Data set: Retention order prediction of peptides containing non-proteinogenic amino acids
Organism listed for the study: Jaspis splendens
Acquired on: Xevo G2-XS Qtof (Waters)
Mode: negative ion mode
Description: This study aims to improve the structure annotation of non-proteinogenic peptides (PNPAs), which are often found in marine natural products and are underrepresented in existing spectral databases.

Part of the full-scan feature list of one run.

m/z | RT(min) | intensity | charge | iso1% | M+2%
178.978 | 0.69 | 8.6e2 | - | - | -
206.973 | 0.69 | 1.2e3 | - | - | -
178.980 | 0.70 | 1.2e3 | - | - | -
180.976 | 0.72 | 1.0e3 | - | - | -
174.958 | 0.73 | 7.6e2 | - | - | -
174.955 | 0.73 | 9.8e2 | - | - | -
332.928 | 0.78 | 1.2e3 | - | - | -
568.835 | 0.78 | 8.4e2 | - | - | -
248.964 | 0.78 | 3.1e3 | - | - | -
206.974 | 0.79 | 1.2e3 | - | - | -
584.810 | 0.79 | 9.7e2 | - | - | -
248.961 | 0.79 | 2.6e3 | - | - | -
516.827 | 0.79 | 7.8e2 | 1 | 14 | -
128.960 | 0.79 | 1.6e3 | - | - | -
364.871 | 0.79 | 1.3e3 | - | - | -
668.770 | 0.79 | 8.8e2 | - | - | -
348.899 | 0.80 | 1.9e3 | - | - | -
112.986 | 0.80 | 7.4e3 | 1 | 3 | -
264.937 | 0.80 | 3.4e3 | - | - | -
180.974 | 0.80 | 2.1e3 | - | - | -
196.949 | 0.80 | 1.5e3 | - | - | -
416.884 | 0.80 | 1.0e3 | - | - | -
516.820 | 0.80 | 8.3e2 | - | - | -
532.798 | 0.80 | 7.7e2 | - | - | -
500.847 | 0.80 | 1.2e3 | - | - | -
235.927 | 0.80 | 9.3e2 | - | - | -
600.783 | 0.80 | 7.5e2 | - | - | -
332.924 | 0.81 | 1.0e3 | - | - | -
195.813 | 0.89 | 4.4e3 | - | - | -
199.807 | 0.90 | 2.7e3 | - | - | -
197.809 | 0.91 | 5.9e3 | - | - | -
347.077 | 0.94 | 3.1e3 | - | - | -
349.074 | 0.94 | 9.5e2 | - | - | -
390.046 | 0.95 | 1.4e3 | - | - | -
476.933 | 0.96 | 1.0e3 | - | - | -
759.202 | 0.97 | 1.2e3 | 1 | 32 | -
777.093 | 0.97 | 1.0e3 | - | - | -
388.041 | 0.97 | 8.8e4 | 1 | 13 | 11
830.002 | 0.97 | 1.3e3 | 1 | 38 | -
930.170 | 0.97 | 7.5e2 | 1 | 53 | -
